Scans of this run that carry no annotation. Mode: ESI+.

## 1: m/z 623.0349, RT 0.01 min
mass=289.9424;height=5 mass=290.9278;height=4 mass=331.9538;height=8 mass=333.9486;height=4 mass=351.9581;height=8 mass=353.9559;height=6 mass=393.9711;height=21 mass=413.9786;height=13 mass=415.9753;height=12 mass=455.9878;height=20 mass=457.9832;height=5 mass=475.9952;height=20 mass=477.9902;height=34 mass=478.9880;height=4 mass=540.0068;height=93 mass=541.0092;height=13 mass=558.0175;height=28 mass=623.0333;height=100

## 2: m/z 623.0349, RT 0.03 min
mass=289.9416;height=5 mass=331.9537;height=9 mass=351.9598;height=6 mass=353.9539;height=4 mass=371.9699;height=4 mass=393.9707;height=18 mass=413.9779;height=10 mass=415.9734;height=13 mass=455.9859;height=21 mass=457.9825;height=6 mass=475.9938;height=23 mass=477.9885;height=37 mass=478.9881;height=5 mass=540.0059;height=91 mass=541.0085;height=10 mass=558.0170;height=31 mass=559.0214;height=5 mass=623.0327;height=100

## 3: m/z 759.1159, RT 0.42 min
mass=121.0652;height=37 mass=122.0659;height=4 mass=138.0924;height=6 mass=139.0943;height=5 mass=622.0299;height=100 mass=623.0350;height=15

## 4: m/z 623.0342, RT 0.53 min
mass=289.9446;height=4 mass=331.9544;height=8 mass=351.9634;height=7 mass=353.9585;height=6 mass=393.9693;height=15 mass=395.9670;height=4 mass=413.9794;height=12 mass=415.9728;height=13 mass=455.9898;height=17 mass=457.9846;height=5 mass=475.9940;height=19 mass=477.9895;height=33 mass=478.9901;height=4 mass=540.0069;height=89 mass=541.0104;height=11 mass=558.0184;height=26 mass=623.0336;height=100

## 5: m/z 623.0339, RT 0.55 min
mass=331.9523;height=10 mass=351.9593;height=7 mass=393.9723;height=16 mass=413.9770;height=10 mass=415.9743;height=11 mass=455.9879;height=16 mass=457.9848;height=6 mass=475.9932;height=15 mass=477.9890;height=33 mass=540.0049;height=92 mass=541.0074;height=11 mass=558.0156;height=27 mass=623.0309;height=100

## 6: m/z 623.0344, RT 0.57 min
mass=125.9912;height=3 mass=289.9425;height=4 mass=291.9407;height=4 mass=331.9536;height=11 mass=351.9607;height=7 mass=353.9556;height=4 mass=393.9703;height=16 mass=413.9764;height=12 mass=415.9736;height=12 mass=455.9862;height=14 mass=457.9820;height=6 mass=475.9943;height=19 mass=477.9897;height=32 mass=478.9858;height=5 mass=540.0070;height=88 mass=541.0083;height=12 mass=558.0172;height=32 mass=623.0316;height=100

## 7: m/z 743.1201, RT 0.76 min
mass=105.0702;height=17 mass=106.0736;height=3 mass=122.0974;height=14 mass=622.0289;height=100 mass=623.0352;height=10

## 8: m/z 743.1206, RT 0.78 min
mass=105.0706;height=19 mass=106.0719;height=2 mass=122.0960;height=17 mass=622.0292;height=100 mass=623.0306;height=11 mass=624.0366;height=2

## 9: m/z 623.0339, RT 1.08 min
mass=289.9427;height=5 mass=291.9390;height=5 mass=331.9544;height=10 mass=333.9517;height=5 mass=351.9607;height=8 mass=353.9539;height=4 mass=393.9713;height=19 mass=413.9794;height=13 mass=415.9732;height=14 mass=455.9878;height=20 mass=457.9816;height=8 mass=475.9935;height=22 mass=477.9904;height=37 mass=478.9857;height=4 mass=540.0060;height=100 mass=541.0070;height=13 mass=558.0169;height=37 mass=623.0312;height=94

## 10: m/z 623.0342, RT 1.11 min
mass=289.9424;height=5 mass=331.9540;height=8 mass=351.9596;height=4 mass=353.9540;height=5 mass=393.9713;height=21 mass=395.9647;height=4 mass=413.9771;height=13 mass=415.9733;height=11 mass=455.9869;height=16 mass=457.9847;height=4 mass=475.9921;height=16 mass=477.9885;height=44 mass=478.9963;height=4 mass=540.0054;height=90 mass=541.0077;height=13 mass=558.0162;height=27 mass=623.0316;height=100

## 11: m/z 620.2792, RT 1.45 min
mass=289.9442;height=5 mass=331.9545;height=8 mass=351.9612;height=5 mass=353.9531;height=4 mass=373.9683;height=3 mass=393.9724;height=15 mass=413.9789;height=9 mass=415.9711;height=11 mass=416.9590;height=3 mass=455.9884;height=19 mass=457.9818;height=5 mass=475.9931;height=16 mass=477.9901;height=42 mass=478.9905;height=3 mass=540.0056;height=100 mass=541.0092;height=9 mass=558.0199;height=30 mass=559.0147;height=4

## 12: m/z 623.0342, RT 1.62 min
mass=289.9437;height=6 mass=291.9403;height=4 mass=331.9518;height=10 mass=351.9613;height=6 mass=353.9532;height=4 mass=393.9703;height=18 mass=413.9760;height=12 mass=415.9724;height=13 mass=455.9875;height=17 mass=457.9839;height=6 mass=475.9924;height=22 mass=477.9893;height=37 mass=478.9865;height=5 mass=540.0074;height=95 mass=541.0086;height=11 mass=558.0168;height=29 mass=559.0202;height=4 mass=623.0327;height=100

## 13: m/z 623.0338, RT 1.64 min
mass=289.9425;height=5 mass=331.9537;height=10 mass=351.9595;height=7 mass=353.9584;height=5 mass=373.9637;height=5 mass=393.9707;height=22 mass=395.9678;height=5 mass=413.9787;height=12 mass=415.9729;height=13 mass=455.9875;height=19 mass=457.9826;height=7 mass=475.9939;height=20 mass=477.9880;height=37 mass=478.9853;height=5 mass=540.0059;height=100 mass=541.0062;height=10 mass=558.0159;height=31 mass=623.0319;height=93

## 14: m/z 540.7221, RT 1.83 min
mass=145.0569;height=6 mass=147.0705;height=10 mass=185.0572;height=8 mass=201.1229;height=9 mass=220.1124;height=6 mass=240.0970;height=7 mass=244.1256;height=14 mass=255.9592;height=6 mass=261.1245;height=11 mass=283.1067;height=100 mass=284.1054;height=10 mass=335.1194;height=7 mass=345.0771;height=6 mass=355.1745;height=8 mass=357.1817;height=6 mass=363.0899;height=8 mass=468.1830;height=6 mass=521.2664;height=7

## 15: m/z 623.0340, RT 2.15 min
mass=289.9422;height=6 mass=331.9524;height=11 mass=351.9596;height=8 mass=353.9554;height=4 mass=393.9713;height=20 mass=395.9682;height=4 mass=413.9768;height=14 mass=415.9705;height=13 mass=455.9872;height=18 mass=457.9825;height=6 mass=475.9940;height=21 mass=477.9897;height=38 mass=478.9855;height=4 mass=540.0055;height=100 mass=541.0063;height=16 mass=558.0157;height=30 mass=559.0140;height=4 mass=623.0307;height=87

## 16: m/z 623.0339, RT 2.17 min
mass=289.9432;height=6 mass=331.9539;height=8 mass=351.9611;height=7 mass=393.9698;height=15 mass=413.9760;height=10 mass=415.9716;height=11 mass=455.9861;height=15 mass=457.9847;height=6 mass=475.9936;height=14 mass=477.9881;height=36 mass=540.0063;height=74 mass=541.0110;height=9 mass=558.0154;height=27 mass=623.0306;height=100

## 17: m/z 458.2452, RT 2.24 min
mass=86.0944;height=14 mass=129.1041;height=8 mass=181.0990;height=8 mass=184.1603;height=6 mass=200.0746;height=8 mass=201.1190;height=12 mass=203.1029;height=100 mass=204.1111;height=6 mass=229.1579;height=17 mass=231.1110;height=8 mass=242.1466;height=13 mass=245.1094;height=9 mass=245.1452;height=7 mass=285.0353;height=6 mass=326.1442;height=7 mass=344.1465;height=6 mass=373.1731;height=11 mass=444.2489;height=12

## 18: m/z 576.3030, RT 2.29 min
mass=110.0718;height=4 mass=155.0920;height=7 mass=213.1267;height=11 mass=217.1273;height=27 mass=226.1166;height=6 mass=235.1200;height=5 mass=245.1275;height=21 mass=249.0966;height=6 mass=266.1238;height=14 mass=308.1965;height=4 mass=314.1715;height=100 mass=315.1722;height=10 mass=331.1596;height=23 mass=339.2041;height=5 mass=350.2065;height=7 mass=428.2184;height=23 mass=429.2183;height=5 mass=573.3160;height=9

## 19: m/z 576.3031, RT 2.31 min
mass=110.0712;height=9 mass=195.1126;height=7 mass=213.1231;height=6 mass=217.1200;height=33 mass=218.1322;height=7 mass=226.1167;height=6 mass=227.1003;height=7 mass=245.1276;height=15 mass=249.0971;height=6 mass=266.1255;height=17 mass=314.1707;height=100 mass=315.1696;height=20 mass=331.1578;height=10 mass=350.2046;height=8 mass=363.1763;height=10 mass=428.2108;height=10 mass=573.3170;height=10 mass=576.2948;height=12

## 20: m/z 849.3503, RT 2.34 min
mass=203.1028;height=15 mass=229.1537;height=100 mass=230.1525;height=17 mass=244.0966;height=20 mass=245.0760;height=34 mass=262.1013;height=46 mass=346.1238;height=21 mass=358.1588;height=41 mass=375.1852;height=20 mass=457.1562;height=11 mass=475.1651;height=49 mass=560.2622;height=17 mass=570.2380;height=13 mass=588.2498;height=30 mass=589.2480;height=16 mass=605.2657;height=12 mass=716.3085;height=16 mass=849.3498;height=67

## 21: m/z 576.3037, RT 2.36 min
mass=110.0714;height=4 mass=195.1117;height=4 mass=213.1241;height=3 mass=217.1190;height=28 mass=218.1185;height=3 mass=235.1201;height=6 mass=245.1287;height=5 mass=266.1244;height=14 mass=314.1707;height=100 mass=315.1739;height=20 mass=316.1750;height=3 mass=363.1782;height=11 mass=419.7174;height=4 mass=428.2143;height=5 mass=500.2407;height=4 mass=573.3143;height=9 mass=574.3134;height=3 mass=576.2997;height=10

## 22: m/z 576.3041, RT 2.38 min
mass=110.0716;height=4 mass=195.1132;height=4 mass=213.1242;height=4 mass=217.1195;height=26 mass=226.1184;height=3 mass=235.1180;height=4 mass=245.1283;height=7 mass=266.1262;height=13 mass=314.1709;height=100 mass=315.1734;height=17 mass=331.1588;height=4 mass=363.1774;height=9 mass=419.7196;height=3 mass=428.2120;height=4 mass=500.2325;height=4 mass=573.3120;height=9 mass=574.3124;height=4 mass=576.2963;height=6

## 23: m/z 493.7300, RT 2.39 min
mass=127.0877;height=4 mass=129.0657;height=5 mass=147.0767;height=3 mass=155.0837;height=17 mass=213.0870;height=7 mass=226.0815;height=3 mass=229.1560;height=44 mass=230.1139;height=100 mass=230.1575;height=7 mass=240.0980;height=5 mass=243.1123;height=5 mass=244.0917;height=4 mass=250.1544;height=5 mass=258.1071;height=6 mass=268.1630;height=6 mass=343.2012;height=4 mass=355.1263;height=6 mass=372.1494;height=4

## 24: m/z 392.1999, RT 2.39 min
mass=84.0797;height=23 mass=102.0526;height=19 mass=110.0694;height=22 mass=120.0835;height=13 mass=121.0824;height=11 mass=130.0518;height=25 mass=147.0790;height=31 mass=155.0952;height=30 mass=217.1315;height=34 mass=226.1136;height=14 mass=244.1281;height=48 mass=245.1151;height=100 mass=246.1162;height=30 mass=266.1249;height=30 mass=297.1938;height=11 mass=345.1680;height=14 mass=355.1833;height=12 mass=363.1720;height=14

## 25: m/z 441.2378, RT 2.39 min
mass=102.0537;height=12 mass=110.0691;height=14 mass=169.1331;height=83 mass=170.1331;height=12 mass=183.1482;height=15 mass=197.1269;height=76 mass=198.1366;height=21 mass=213.1265;height=14 mass=217.1167;height=18 mass=227.1015;height=100 mass=229.1536;height=11 mass=244.1249;height=18 mass=245.1147;height=34 mass=246.1181;height=11 mass=266.1225;height=14 mass=290.1226;height=16 mass=326.1705;height=54 mass=441.2346;height=28

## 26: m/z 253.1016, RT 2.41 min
mass=83.0627;height=8 mass=91.0563;height=5 mass=97.0098;height=9 mass=110.0710;height=13 mass=119.0497;height=5 mass=121.0885;height=4 mass=130.0635;height=6 mass=138.0408;height=6 mass=150.0355;height=11 mass=164.0543;height=88 mass=165.0589;height=42 mass=166.0576;height=9 mass=169.9296;height=4 mass=182.0302;height=5 mass=210.0586;height=100 mass=211.0639;height=16 mass=212.0532;height=16 mass=232.0613;height=4

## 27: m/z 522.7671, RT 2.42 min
mass=86.0954;height=11 mass=129.1030;height=8 mass=130.0501;height=8 mass=131.1171;height=10 mass=148.0603;height=29 mass=157.0949;height=13 mass=185.0916;height=28 mass=225.1230;height=8 mass=235.0924;height=36 mass=240.1336;height=13 mass=242.1476;height=26 mass=314.1328;height=12 mass=332.1448;height=100 mass=333.1466;height=17 mass=373.1700;height=8 mass=444.2481;height=5 mass=472.2410;height=24 mass=473.2472;height=7

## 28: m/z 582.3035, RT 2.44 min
mass=133.0583;height=9 mass=147.0751;height=13 mass=203.1046;height=10 mass=217.1168;height=40 mass=226.1496;height=10 mass=227.1118;height=16 mass=235.1190;height=11 mass=239.1369;height=9 mass=244.1245;height=18 mass=259.0932;height=14 mass=278.1189;height=10 mass=280.1222;height=8 mass=296.1627;height=13 mass=314.1729;height=100 mass=315.1739;height=25 mass=316.1741;height=10 mass=317.1481;height=16 mass=318.1317;height=11

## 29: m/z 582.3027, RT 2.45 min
mass=116.0673;height=6 mass=126.0570;height=10 mass=129.1040;height=8 mass=211.1465;height=7 mass=217.1181;height=38 mass=244.1286;height=12 mass=245.0932;height=7 mass=262.1071;height=8 mass=278.1175;height=7 mass=284.1541;height=6 mass=314.1728;height=100 mass=315.1753;height=14 mass=317.1462;height=9 mass=318.1355;height=13 mass=346.1335;height=9 mass=425.7197;height=7 mass=580.3281;height=6 mass=582.2982;height=20

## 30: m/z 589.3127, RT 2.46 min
mass=187.1079;height=7 mass=195.1150;height=8 mass=213.1273;height=10 mass=215.1462;height=8 mass=217.1186;height=35 mass=230.1150;height=19 mass=231.1196;height=6 mass=244.1240;height=7 mass=245.1115;height=9 mass=292.1372;height=18 mass=314.1731;height=100 mass=315.1656;height=11 mass=329.2295;height=11 mass=341.1860;height=6 mass=363.1743;height=9 mass=432.7326;height=12 mass=526.2487;height=9 mass=574.3253;height=11

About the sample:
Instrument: maXis
Run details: treatment: Cholic acid; time: 24 h; setting: bioreactor
Study: Bile Acid Bioreactor Samples
Tags: Bile Acids
Repository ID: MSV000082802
